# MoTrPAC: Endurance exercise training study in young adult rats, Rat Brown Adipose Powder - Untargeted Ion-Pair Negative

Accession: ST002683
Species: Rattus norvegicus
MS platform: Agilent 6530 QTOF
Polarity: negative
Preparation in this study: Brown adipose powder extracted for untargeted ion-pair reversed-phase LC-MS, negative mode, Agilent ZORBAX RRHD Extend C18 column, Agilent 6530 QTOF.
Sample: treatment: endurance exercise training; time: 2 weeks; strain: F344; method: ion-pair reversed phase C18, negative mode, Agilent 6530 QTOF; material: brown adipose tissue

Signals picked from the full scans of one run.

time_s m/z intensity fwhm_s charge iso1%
391 368.971 2.6e3 12 - -
391 146.983 2.4e3 5 - -
391 440.953 2.4e3 6 - -
391 208.984 2.4e3 7 - -
391 328.939 2.4e3 7 - -
392 299.006 8.4e3 13 - -
392 229.012 5.7e3 6 - -
392 381.008 5.4e3 14 - -
392 236.971 4.3e3 18 - -
392 388.956 3.6e3 8 - -
392 306.951 3.4e3 8 - -
392 392.965 3.0e3 14 - -
392 348.970 3.0e3 8 - -
392 400.970 2.8e3 6 - -
392 220.985 2.6e3 12 - -
392 264.904 2.5e3 9 - -
393 276.941 6.8e3 12 - -
393 511.022 4.4e3 5 - -
393 346.296 3.7e3 15 - -
393 469.007 3.6e3 11 - -
393 401.045 3.1e3 8 - -
393 408.990 3.0e3 7 - -
393 311.015 2.8e3 6 - -
394 489.042 1.2e4 8 - -
394 316.980 9.1e3 15 - -
394 571.044 5.4e3 8 - -
394 490.994 4.7e3 10 - -
394 318.975 4.0e3 15 - -
394 498.940 4.0e3 9 - -
394 266.959 3.7e3 17 - -
394 374.990 3.4e3 13 - -
394 393.017 3.3e3 11 - -
394 282.958 3.1e3 10 - -
394 236.948 3.1e3 16 - -
394 160.963 3.0e3 14 - -
394 484.978 2.8e3 14 - -
394 404.970 2.6e3 10 - -
394 506.962 2.3e3 5 - -
395 563.016 8.5e3 9 - -
395 190.973 7.3e3 7 - -
395 200.955 7.2e3 9 - -
395 438.994 6.1e3 11 - -
395 476.956 5.1e3 12 - -
395 579.073 4.4e3 6 - -
395 831.073 4.4e3 6 - -
395 578.984 3.7e3 8 - -
395 1089.093 3.6e3 5 - -
395 394.953 3.4e3 9 - -
395 436.941 3.0e3 12 - -
395 1037.933 2.9e3 26 1 45
395 1197.016 2.8e3 6 - -
395 372.039 2.6e3 9 - -
395 771.053 2.5e3 5 - -
395 853.055 2.5e3 4 - -
395 555.084 2.4e3 7 - -
395 718.948 2.3e3 8 - -
395 454.967 2.3e3 10 - -
395 609.081 2.3e3 4 - -
395 752.953 2.3e3 7 - -
396 1083.073 1.2e4 6 1 35
396 921.021 1.1e4 7 1 28
396 547.054 1.1e4 6 - -
396 943.004 8.4e3 7 1 33
396 1061.090 8.3e3 6 - -
396 807.083 7.4e3 6 - -
396 557.004 7.3e3 6 - -
396 817.031 6.1e3 6 - -
396 1105.056 5.9e3 6 - -
396 981.019 5.5e3 56 - -
396 829.065 5.5e3 5 - -
396 363.010 5.1e3 11 - -
396 524.069 4.7e3 4 - -
396 936.988 4.5e3 7 - -
396 645.024 4.1e3 7 - -
396 839.012 4.1e3 7 - -
396 927.040 4.0e3 5 - -
396 845.031 3.7e3 6 - -
396 915.004 3.5e3 6 - -
396 445.010 3.2e3 12 - -
396 676.959 3.2e3 7 - -
396 653.047 3.1e3 8 - -
396 958.973 3.1e3 9 - -
396 1099.037 3.0e3 8 - -
396 385.001 3.0e3 9 - -
396 417.018 3.0e3 5 - -
396 1018.990 2.8e3 7 - -
396 194.939 2.7e3 7 - -
396 574.971 2.7e3 6 - -
396 492.924 2.6e3 9 - -
396 1181.042 2.5e3 4 1 47
396 1063.083 2.5e3 5 - -
396 1077.056 2.4e3 4 - -
397 660.992 1.3e4 8 1 15
397 543.096 1.2e4 6 1 20
397 283.068 7.7e3 6 - -
397 758.970 5.9e3 7 1 24
397 654.977 5.0e3 8 - -
397 598.991 4.4e3 8 - -
397 761.087 4.3e3 7 - -
397 599.031 4.3e3 6 - -
397 779.075 4.2e3 6 - -
397 364.967 4.2e3 7 - -
397 1040.979 4.1e3 7 - -
397 783.072 3.4e3 6 - -
397 682.975 3.2e3 7 - -
397 138.980 3.2e3 7 - -
397 899.028 2.8e3 7 - -
397 802.937 2.5e3 7 - -
397 591.088 2.3e3 5 - -
397 412.949 2.3e3 12 - -
397 99.926 2.2e3 12 - -
398 361.071 1.2e4 7 1 25
398 429.154 9.0e3 5 - -
398 407.171 7.6e3 4 - -
398 501.059 7.4e3 5 - -
398 767.104 5.5e3 6 - -
398 780.951 5.4e3 7 - -
398 605.050 4.8e3 5 - -
398 505.139 4.6e3 4 - -
398 881.035 4.5e3 6 - -
398 381.038 4.5e3 6 - -
398 315.096 4.3e3 6 - -
398 379.043 3.9e3 7 - -
398 597.106 3.6e3 5 - -
398 964.987 3.3e3 7 - -
398 301.055 3.3e3 7 - -
398 711.165 3.1e3 4 - -
398 774.936 3.1e3 9 - -
398 705.147 3.0e3 5 - -
398 391.082 2.9e3 6 - -
398 537.032 2.9e3 5 - -
398 887.060 2.7e3 8 - -
398 727.129 2.7e3 4 - -
398 589.076 2.5e3 4 - -
398 987.155 2.5e3 4 - -
398 621.018 2.4e3 5 - -
399 443.074 9.5e3 4 - -
399 509.083 8.2e3 6 - -
399 141.017 6.3e3 13 - -
399 130.944 6.3e3 13 - -
399 323.041 6.2e3 5 - -
399 249.055 6.0e3 5 - -
399 399.026 3.9e3 7 - -
399 225.064 3.8e3 5 - -
399 367.088 3.6e3 6 - -
399 561.079 3.3e3 7 - -
399 196.895 3.2e3 7 - -
399 461.047 3.2e3 10 - -
399 507.074 3.1e3 5 - -
399 307.068 3.1e3 5 - -
399 460.978 2.9e3 8 - -
399 401.024 2.5e3 10 - -
399 116.051 2.4e3 6 - -
399 473.083 2.3e3 6 - -
400 423.020 4.8e3 4 - -
400 505.001 2.3e3 6 - -
401 385.050 5.8e3 4 - -
401 417.011 4.1e3 4 - -
401 324.087 2.4e3 4 - -
402 268.978 9.9e3 10 - -
402 350.978 9.0e3 6 - -
402 550.994 8.6e3 4 - -
402 647.014 8.6e3 4 - -
402 907.042 7.2e3 5 - -
402 274.992 5.7e3 8 - -
402 290.965 5.7e3 7 - -
402 421.068 5.7e3 4 - -
402 484.959 5.1e3 10 - -
402 841.008 3.9e3 6 - -
402 478.946 3.6e3 12 - -
402 253.047 3.3e3 7 - -
402 1101.033 2.9e3 4 - -
402 1028.987 2.8e3 3 - -
402 929.015 2.8e3 9 - -
402 1005.010 2.8e3 8 - -
402 850.968 2.6e3 9 - -
402 486.957 2.5e3 6 - -
402 580.984 2.4e3 11 - -
402 672.941 2.4e3 9 - -
402 293.176 2.4e3 19 - -
402 662.986 2.4e3 12 - -
402 729.017 2.3e3 5 - -
403 253.010 1.1e4 11 - -
403 641.000 5.5e3 5 - -
403 834.995 4.4e3 5 - -
403 656.974 4.1e3 9 - -
403 844.955 3.1e3 8 - -
403 940.973 3.0e3 9 - -
403 1095.020 2.9e3 6 1 51
403 420.922 2.9e3 9 - -
403 1104.988 2.8e3 6 - -
403 658.969 2.6e3 4 - -
403 768.959 2.5e3 10 - -
403 437.057 2.3e3 9 - -
404 985.023 1.1e4 5 1 27
404 1185.035 9.1e3 6 1 30
404 386.984 9.1e3 9 - -
404 885.061 9.1e3 6 1 25
404 286.948 8.7e3 8 - -
404 1079.056 8.6e3 5 - -
404 828.988 7.0e3 7 1 20
404 813.012 5.7e3 6 - -
404 1007.008 5.3e3 7 1 37
404 574.964 4.7e3 8 - -
404 288.943 4.6e3 7 - -
404 650.958 3.8e3 7 - -
404 178.885 3.8e3 10 - -
404 1022.981 3.7e3 8 - -
404 764.950 3.6e3 7 - -
404 1073.036 3.6e3 5 - -
404 723.009 3.2e3 5 - -
404 1038.944 2.6e3 17 - -
404 1024.979 2.6e3 9 - -
404 570.281 2.5e3 7 - -
405 1179.019 1.2e4 6 1 30
405 570.954 1.2e4 6 1 18
405 398.940 1.1e4 8 1 13
405 914.981 1.1e4 5 1 20
405 742.967 1.0e4 5 1 20
405 634.992 9.4e3 7 - -
405 250.973 8.6e3 6 - -
405 746.978 7.9e3 9 1 21
405 328.996 7.0e3 8 - -
405 1112.987 6.7e3 7 1 32
405 1163.053 6.2e3 5 1 32
405 470.900 5.4e3 6 - -
405 468.900 4.8e3 6 - -
405 1083.987 4.7e3 5 - -
405 1157.036 4.6e3 4 - -
405 936.963 4.6e3 6 - -
405 994.986 4.5e3 5 - -
405 1196.991 4.4e3 6 1 43
405 467.900 4.1e3 6 - -
405 1002.997 3.6e3 4 - -
405 603.049 3.5e3 4 - -
405 466.901 3.1e3 5 - -
405 675.141 3.0e3 5 - -
405 363.034 3.0e3 6 - -
405 469.902 3.0e3 5 - -
405 640.914 2.9e3 4 1 53
405 938.964 2.8e3 4 - -
405 472.904 2.8e3 5 - -
405 636.932 2.6e3 5 - -
405 1105.978 2.5e3 7 1 83
405 1034.942 2.4e3 5 - -
405 298.886 2.3e3 6 - -
405 306.893 2.2e3 5 - -
406 918.992 9.7e3 7 1 22
406 1108.977 9.5e3 5 1 27
406 1016.967 5.1e3 7 - -
406 1194.995 4.3e3 5 - -
406 822.971 4.2e3 7 - -
406 380.976 4.0e3 8 - -
406 1001.001 3.6e3 8 - -
406 592.935 3.5e3 7 - -
406 642.915 3.4e3 5 - -
406 1130.958 3.4e3 7 - -
406 458.963 3.0e3 9 - -
406 513.016 2.6e3 13 - -
406 668.932 2.6e3 6 - -
407 925.006 6.4e3 8 1 23
407 1051.949 3.3e3 29 - -
407 1118.997 2.3e3 8 - -
408 502.988 6.7e3 5 1 16
408 752.995 3.1e3 15 - -
409 485.015 1.3e4 7 - -
409 373.023 9.9e3 6 1 8
409 435.021 8.8e3 5 - -
409 332.970 7.1e3 7 - -
409 506.997 5.0e3 6 - -
409 1024.042 4.3e3 5 - -
409 437.017 4.0e3 6 - -
409 679.010 3.9e3 6 - -
409 482.103 2.9e3 7 - -
409 524.971 2.9e3 6 - -
410 491.031 9.6e3 6 1 15
410 261.029 7.9e3 8 - -
410 431.084 7.2e3 4 - -
410 395.005 6.2e3 8 - -
410 445.049 5.7e3 5 - -
410 379.039 5.6e3 7 - -
410 265.004 5.3e3 7 - -
410 218.982 5.1e3 9 - -
410 319.018 3.8e3 5 - -
410 477.011 2.7e3 6 - -
410 273.039 2.5e3 6 - -
411 305.055 1.0e4 6 - -
411 355.099 8.2e3 5 - -
411 493.083 7.6e3 5 - -
411 439.030 7.0e3 4 - -
411 389.036 6.8e3 6 - -
411 457.003 6.4e3 6 - -
411 543.077 6.3e3 5 - -
411 387.058 4.9e3 6 - -
411 311.073 3.9e3 4 - -
411 352.956 3.9e3 7 - -
411 565.057 3.2e3 5 - -
411 561.050 3.1e3 4 - -
411 385.050 3.1e3 8 - -
411 313.003 3.1e3 7 - -
411 458.999 2.9e3 7 - -
411 401.020 2.8e3 8 - -
411 499.051 2.8e3 7 - -
411 583.033 2.7e3 5 - -
411 220.977 2.5e3 8 - -
411 323.028 2.5e3 6 - -
412 185.044 5.0e3 6 - -
412 688.052 3.9e3 5 - -
412 866.079 3.6e3 5 - -
412 425.032 3.4e3 11 - -
412 716.047 2.7e3 4 - -
412 318.076 2.5e3 6 - -
412 844.100 2.4e3 5 - -
412 300.985 2.3e3 7 - -
413 448.070 1.2e4 6 - -
413 454.087 9.1e3 7 - -
413 1001.149 6.1e3 5 1 64
413 823.120 5.7e3 5 1 36
413 180.842 4.9e3 6 - -
413 178.845 4.9e3 7 - -
413 694.065 4.5e3 6 - -
413 902.126 4.4e3 5 - -
413 1017.114 4.1e3 4 - -
413 288.066 3.2e3 6 - -
413 760.102 3.2e3 6 - -
413 580.120 3.1e3 4 - -
413 1039.096 2.8e3 5 - -
413 642.065 2.8e3 4 - -
413 995.133 2.7e3 5 1 57
413 792.045 2.5e3 6 1 63
413 949.094 2.4e3 4 - -
413 1001.919 2.4e3 6 - -
413 999.921 2.4e3 5 - -
414 325.991 1.3e4 6 1 33
414 566.105 1.3e4 6 1 25
414 522.053 1.0e4 6 - -
414 516.039 9.4e3 7 - -
414 829.136 9.2e3 5 1 28
414 657.123 9.1e3 5 1 29
414 598.046 7.3e3 6 - -
414 361.996 6.5e3 8 - -
414 132.924 6.3e3 18 - -
414 189.041 5.8e3 8 - -
414 964.205 5.7e3 4 - -
414 669.080 5.3e3 6 1 33
414 588.087 5.3e3 8 - -
414 476.075 5.1e3 7 - -
414 980.170 5.0e3 5 1 41
414 1059.176 4.8e3 4 - -
414 845.103 4.6e3 5 - -
414 530.074 4.4e3 5 - -
414 924.106 4.1e3 6 1 32
414 427.984 4.1e3 7 - -
414 595.043 4.0e3 11 1 37
414 1037.196 3.9e3 4 - -
414 927.113 3.8e3 4 - -
414 733.116 3.8e3 4 - -
414 143.046 3.7e3 5 - -
414 629.113 3.5e3 6 - -
414 867.086 3.5e3 6 - -
414 442.003 3.4e3 6 - -
414 1136.217 3.3e3 4 - -
414 620.028 3.3e3 6 - -
414 409.983 3.1e3 7 - -
414 1023.129 3.0e3 4 1 78
414 363.991 3.0e3 5 - -
414 749.080 3.0e3 4 - -
414 128.035 2.9e3 4 - -
414 254.078 2.9e3 6 - -
414 1174.162 2.6e3 4 - -
414 943.079 2.6e3 4 - -
414 691.062 2.5e3 4 - -
414 851.117 2.5e3 4 - -
414 1152.181 2.3e3 4 - -
414 555.994 2.3e3 5 - -
414 771.066 2.3e3 4 - -
415 495.083 1.0e4 5 - -
415 350.040 8.0e3 6 - -
415 410.061 7.8e3 7 1 23
415 486.045 7.4e3 6 - -
415 752.094 5.5e3 6 1 34
415 301.968 5.5e3 12 - -
415 448.018 5.0e3 7 - -
415 191.020 4.8e3 6 - -
415 391.053 4.5e3 5 - -
415 413.036 3.6e3 5 - -
415 338.031 3.5e3 5 - -
415 667.093 3.2e3 7 - -
415 534.010 2.7e3 7 - -
416 695.088 6.9e3 6 - -
416 360.015 6.1e3 5 - -
416 508.028 3.7e3 8 - -
416 198.919 3.2e3 16 - -
416 383.981 3.0e3 7 - -
416 338.065 2.8e3 8 - -
416 176.936 2.7e3 10 - -
416 250.995 2.3e3 7 - -
416 324.087 2.3e3 13 - -
416 265.943 2.3e3 6 - -
417 440.051 6.6e3 5 - -
